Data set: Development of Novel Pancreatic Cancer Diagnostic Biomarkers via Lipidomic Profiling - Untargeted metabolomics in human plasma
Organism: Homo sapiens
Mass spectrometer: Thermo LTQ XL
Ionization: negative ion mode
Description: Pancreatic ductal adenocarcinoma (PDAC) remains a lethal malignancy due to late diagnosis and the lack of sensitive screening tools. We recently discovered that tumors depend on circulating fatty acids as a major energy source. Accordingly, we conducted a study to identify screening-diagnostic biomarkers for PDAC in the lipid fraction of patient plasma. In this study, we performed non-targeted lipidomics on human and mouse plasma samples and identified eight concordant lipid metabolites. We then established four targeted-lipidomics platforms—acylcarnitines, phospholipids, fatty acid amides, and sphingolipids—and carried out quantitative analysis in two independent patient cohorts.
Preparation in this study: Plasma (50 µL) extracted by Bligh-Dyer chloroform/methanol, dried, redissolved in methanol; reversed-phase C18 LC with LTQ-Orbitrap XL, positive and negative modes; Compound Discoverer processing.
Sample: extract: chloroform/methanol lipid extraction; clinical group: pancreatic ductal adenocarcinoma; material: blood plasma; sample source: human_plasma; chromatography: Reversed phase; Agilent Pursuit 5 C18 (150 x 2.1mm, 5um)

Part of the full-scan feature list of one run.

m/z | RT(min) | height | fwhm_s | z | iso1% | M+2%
91.004 | 0.22 | 9.2e5 | 7 | - | - | -
168.989 | 0.67 | 5.7e4 | 7 | - | - | -
91.004 | 0.69 | 6.7e5 | 3 | - | - | -
187.125 | 0.80 | 6.3e4 | 3 | - | - | -
201.149 | 0.80 | 5.4e4 | 10 | - | - | -
91.004 | 0.83 | 2.2e6 | 3 | - | - | -
145.087 | 0.85 | 5.7e4 | 5 | - | - | -
187.125 | 0.92 | 6.4e4 | 6 | - | - | -
187.097 | 0.92 | 5.8e4 | 4 | - | - | -
91.004 | 0.97 | 1.8e6 | 2 | - | - | -
229.180 | 1.00 | 5.2e4 | 5 | - | - | -
201.149 | 1.01 | 5.8e4 | 6 | - | - | -
145.087 | 1.02 | 5.8e4 | 3 | - | - | -
154.898 | 1.06 | 3.3e5 | 3 | - | - | -
160.841 | 1.06 | 2.9e5 | 2 | - | - | -
162.839 | 1.07 | 3.1e5 | 2 | - | - | -
156.895 | 1.07 | 2.2e5 | 2 | - | - | -
138.921 | 1.07 | 1.9e5 | 2 | - | - | -
80.975 | 1.08 | 6.3e5 | 3 | - | - | -
82.972 | 1.08 | 2.2e5 | 2 | - | - | -
94.925 | 1.10 | 1.6e6 | 8 | - | - | -
150.886 | 1.10 | 1.4e6 | 5 | - | - | -
152.883 | 1.10 | 1.4e6 | 5 | - | - | -
268.800 | 1.10 | 9.1e5 | 4 | - | - | -
210.842 | 1.10 | 7.9e5 | 5 | - | - | -
208.844 | 1.10 | 6.0e5 | 4 | - | - | -
270.797 | 1.10 | 5.5e5 | 4 | - | - | -
266.803 | 1.10 | 5.1e5 | 3 | - | - | -
154.881 | 1.10 | 4.1e5 | 2 | - | - | -
215.032 | 1.12 | 4.2e6 | 11 | - | - | -
92.928 | 1.12 | 1.4e6 | 8 | - | - | -
217.029 | 1.12 | 1.3e6 | 16 | - | - | -
220.870 | 1.12 | 4.1e5 | 6 | - | - | -
160.915 | 1.13 | 6.0e5 | 8 | - | - | -
218.873 | 1.13 | 4.5e5 | 7 | - | - | -
162.912 | 1.13 | 3.6e5 | 6 | - | - | -
246.950 | 1.14 | 5.5e5 | 6 | - | - | -
102.957 | 1.17 | 2.2e6 | 11 | - | - | -
225.061 | 1.17 | 1.8e6 | 11 | - | - | -
104.954 | 1.17 | 7.3e5 | 11 | - | - | -
170.944 | 1.17 | 5.1e5 | 11 | - | - | -
228.902 | 1.17 | 4.7e5 | 11 | - | - | -
179.055 | 1.18 | 2.0e6 | 12 | - | - | -
209.066 | 1.18 | 3.7e5 | 9 | - | - | -
112.985 | 1.24 | 2.8e6 | 10 | - | - | -
238.931 | 1.24 | 5.0e5 | 8 | - | - | -
128.959 | 1.24 | 3.0e5 | 3 | - | - | -
180.972 | 1.25 | 4.8e5 | 7 | - | - | -
248.959 | 1.25 | 3.3e5 | 4 | - | - | -
91.004 | 1.28 | 1.1e6 | 16 | - | - | -
157.011 | 1.28 | 4.7e5 | 7 | - | - | -
89.024 | 1.28 | 6.3e5 | 13 | - | - | -
269.087 | 1.30 | 6.2e5 | 5 | - | - | -
146.983 | 1.30 | 4.6e5 | 6 | - | - | -
268.800 | 1.34 | 3.2e5 | 7 | - | - | -
167.021 | 1.34 | 3.1e5 | 7 | - | - | -
210.842 | 1.34 | 2.8e5 | 12 | - | - | -
150.886 | 1.35 | 5.3e5 | 17 | - | - | -
152.883 | 1.35 | 4.9e5 | 16 | - | - | -
208.845 | 1.35 | 2.2e5 | 8 | - | - | -
108.902 | 1.35 | 2.0e5 | 6 | - | - | -
154.880 | 1.38 | 1.5e5 | 3 | - | - | -
129.055 | 1.39 | 5.3e5 | 4 | - | - | -
367.157 | 1.39 | 5.0e5 | 3 | - | - | -
171.066 | 1.42 | 2.1e5 | 3 | - | - | -
369.173 | 1.48 | 3.5e5 | 9 | - | - | -
313.118 | 1.59 | 1.6e5 | 4 | - | - | -
91.004 | 1.62 | 2.3e6 | 3 | - | - | -
242.175 | 1.62 | 1.2e6 | 5 | - | - | -
197.807 | 1.62 | 7.6e5 | 18 | - | - | -
162.839 | 1.62 | 7.5e5 | 38 | - | - | -
160.842 | 1.62 | 7.5e5 | 41 | - | - | -
278.152 | 1.62 | 6.5e5 | 5 | - | - | -
195.810 | 1.62 | 5.5e5 | 22 | - | - | -
199.804 | 1.62 | 3.4e5 | 18 | - | - | -
164.836 | 1.62 | 2.6e5 | 17 | - | - | -
257.095 | 1.68 | 7.4e6 | 9 | 1 | 12 | 5
315.054 | 1.68 | 4.0e5 | 8 | - | - | -
410.220 | 1.78 | 5.4e6 | 11 | 1 | 22 | 31
420.249 | 1.78 | 4.4e6 | 8 | 1 | 23 | -
241.101 | 1.78 | 9.3e5 | 6 | - | - | -
374.244 | 1.78 | 4.8e5 | 9 | - | - | -
164.836 | 1.88 | 1.5e5 | 4 | - | - | -
199.804 | 1.91 | 2.0e5 | 27 | - | - | -
343.993 | 1.92 | 1.7e5 | 45 | - | - | -
154.898 | 1.92 | 1.5e5 | 12 | - | - | -
329.151 | 2.06 | 1.1e6 | 10 | 1 | 18 | 31
293.175 | 2.08 | 2.5e6 | 10 | - | - | -
191.107 | 2.11 | 4.7e5 | 9 | - | - | -
236.105 | 2.11 | 1.3e5 | 4 | - | - | -
294.178 | 2.12 | 4.8e5 | 10 | - | - | -
351.133 | 2.12 | 3.0e5 | 9 | - | - | -
239.128 | 2.13 | 2.1e5 | 10 | - | - | -
154.898 | 2.31 | 1.1e5 | 30 | - | - | -
164.915 | 2.33 | 1.6e5 | 8 | - | - | -
187.133 | 2.35 | 1.1e5 | 14 | - | - | -
257.818 | 2.36 | 2.0e5 | 27 | - | - | -
104.954 | 2.36 | 1.3e5 | 54 | - | - | -
212.978 | 2.36 | 1.1e5 | 20 | - | - | -
89.024 | 2.36 | 9.6e4 | 10 | - | - | -
102.957 | 2.38 | 3.7e5 | 80 | - | - | -
255.821 | 2.38 | 2.0e5 | 27 | - | - | -
164.927 | 2.38 | 1.8e5 | 37 | - | - | -
219.845 | 2.47 | 1.4e5 | 26 | - | - | -
221.842 | 2.47 | 9.3e4 | 18 | - | - | -
140.986 | 2.51 | 7.7e4 | 5 | - | - | -
448.305 | 2.54 | 1.5e5 | 8 | - | - | -
170.944 | 2.63 | 9.9e4 | 35 | - | - | -
265.147 | 2.68 | 2.2e5 | 8 | - | - | -
140.986 | 2.68 | 7.4e4 | 11 | - | - | -
297.152 | 2.68 | 7.2e4 | 9 | - | - | -
233.154 | 2.76 | 2.3e5 | 9 | - | - | -
242.942 | 2.85 | 6.8e4 | 23 | - | - | -
215.164 | 2.86 | 1.1e5 | 18 | - | - | -
239.164 | 2.87 | 5.7e4 | 4 | - | - | -
91.004 | 2.89 | 4.6e5 | 6 | - | - | -
174.956 | 2.89 | 2.2e5 | 82 | - | - | -
187.133 | 2.89 | 8.8e4 | 35 | - | - | -
248.959 | 2.89 | 6.7e4 | 12 | - | - | -
309.173 | 2.94 | 8.2e4 | 4 | - | - | -
239.066 | 3.00 | 4.0e5 | 9 | - | - | -
311.167 | 3.01 | 2.6e5 | 10 | - | - | -
112.985 | 3.03 | 9.0e5 | 94 | - | - | -
201.149 | 3.04 | 8.2e4 | 33 | - | - | -
391.295 | 3.16 | 7.9e6 | 6 | 1 | 27 | 3
427.271 | 3.16 | 2.9e6 | 5 | 1 | 24 | 28
91.004 | 3.16 | 4.8e5 | 9 | - | - | -
454.291 | 3.16 | 4.1e5 | 5 | - | - | -
449.254 | 3.16 | 3.3e5 | 7 | - | - | -
459.282 | 3.17 | 3.4e5 | 6 | - | - | -
325.183 | 3.24 | 3.9e5 | 10 | 1 | 16 | -
241.180 | 3.24 | 1.6e5 | 6 | - | - | -
229.180 | 3.24 | 1.3e5 | 79 | - | - | -
164.927 | 3.24 | 7.5e4 | 9 | - | - | -
180.972 | 3.25 | 1.4e5 | 82 | - | - | -
295.227 | 3.25 | 6.7e4 | 5 | - | - | -
248.960 | 3.26 | 7.5e4 | 28 | - | - | -
250.144 | 3.27 | 9.5e5 | 6 | 1 | 16 | -
293.179 | 3.27 | 1.8e5 | 6 | - | - | -
104.954 | 3.27 | 8.3e4 | 23 | - | - | -
343.226 | 3.33 | 6.6e4 | 4 | - | - | -
323.170 | 3.39 | 4.6e5 | 5 | - | - | -
313.141 | 3.39 | 3.7e5 | 6 | - | - | -
315.139 | 3.39 | 1.5e5 | 5 | - | - | -
277.165 | 3.39 | 1.3e5 | 5 | - | - | -
339.199 | 3.44 | 3.6e5 | 8 | 1 | 19 | -
297.243 | 3.44 | 1.6e5 | 9 | - | - | -
321.209 | 3.48 | 2.7e5 | 7 | - | - | -
80.965 | 3.48 | 5.0e4 | 2 | - | - | -
243.196 | 3.57 | 1.6e5 | 58 | - | - | -
257.211 | 3.60 | 2.3e5 | 51 | - | - | -
512.298 | 3.60 | 1.7e5 | 4 | - | - | -
586.313 | 3.60 | 1.0e5 | 4 | - | - | -
313.237 | 3.60 | 5.9e4 | 7 | - | - | -
159.102 | 3.60 | 5.6e4 | 12 | - | - | -
319.227 | 3.65 | 2.0e5 | 5 | - | - | -
269.211 | 3.71 | 1.0e5 | 16 | - | - | -
473.281 | 3.72 | 3.2e5 | 6 | 1 | 29 | -
528.284 | 3.72 | 5.5e4 | 2 | - | - | -
538.313 | 3.73 | 3.0e5 | 6 | 1 | 28 | -
145.087 | 3.75 | 5.6e4 | 20 | - | - | -
249.149 | 3.79 | 2.1e5 | 5 | - | - | -
283.227 | 3.79 | 6.7e4 | 19 | - | - | -
612.328 | 3.83 | 7.9e4 | 2 | - | - | -
349.240 | 3.86 | 4.3e5 | 6 | 1 | 17 | -
588.328 | 3.86 | 2.4e5 | 5 | 1 | 34 | -
524.276 | 3.86 | 2.0e5 | 6 | - | - | -
500.276 | 3.87 | 2.0e5 | 5 | - | - | -
311.258 | 3.87 | 7.4e4 | 38 | - | - | -
564.327 | 3.89 | 5.7e5 | 5 | 1 | 28 | -
285.242 | 3.89 | 2.8e5 | 31 | - | - | -
295.227 | 3.89 | 9.2e4 | 3 | - | - | -
201.149 | 3.89 | 8.9e4 | 53 | - | - | -
554.300 | 3.89 | 8.5e4 | 3 | - | - | -
215.165 | 3.89 | 8.0e4 | 61 | - | - | -
476.276 | 3.90 | 1.7e5 | 5 | - | - | -
180.973 | 3.94 | 7.1e4 | 7 | - | - | -
369.204 | 3.98 | 1.1e5 | 4 | - | - | -
379.233 | 3.98 | 1.1e5 | 3 | - | - | -
321.230 | 4.01 | 9.8e4 | 2 | - | - | -
102.957 | 4.02 | 7.7e4 | 8 | - | - | -
159.102 | 4.05 | 6.2e4 | 11 | - | - | -
540.329 | 4.10 | 2.5e6 | 6 | 1 | 26 | 5
452.276 | 4.12 | 2.2e5 | 5 | - | - | -
530.300 | 4.12 | 1.6e5 | 8 | - | - | -
145.087 | 4.16 | 6.9e4 | 17 | - | - | -
297.243 | 4.17 | 2.7e5 | 5 | - | - | -
173.118 | 4.17 | 1.8e5 | 69 | - | - | -
187.133 | 4.17 | 1.1e5 | 61 | - | - | -
566.344 | 4.19 | 5.1e5 | 5 | 1 | 28 | -
478.292 | 4.19 | 9.8e4 | 3 | - | - | -
301.216 | 4.22 | 3.5e5 | 4 | - | - | -
271.227 | 4.24 | 9.9e5 | 5 | 1 | 17 | -
277.216 | 4.27 | 1.3e5 | 4 | - | - | -
409.271 | 4.30 | 1.1e5 | 3 | - | - | -
102.957 | 4.32 | 8.9e4 | 16 | - | - | -
360.266 | 4.35 | 9.8e4 | 3 | - | - | -
465.339 | 4.36 | 2.0e5 | 6 | - | - | -
180.973 | 4.36 | 1.7e5 | 10 | - | - | -
248.960 | 4.36 | 1.2e5 | 8 | - | - | -
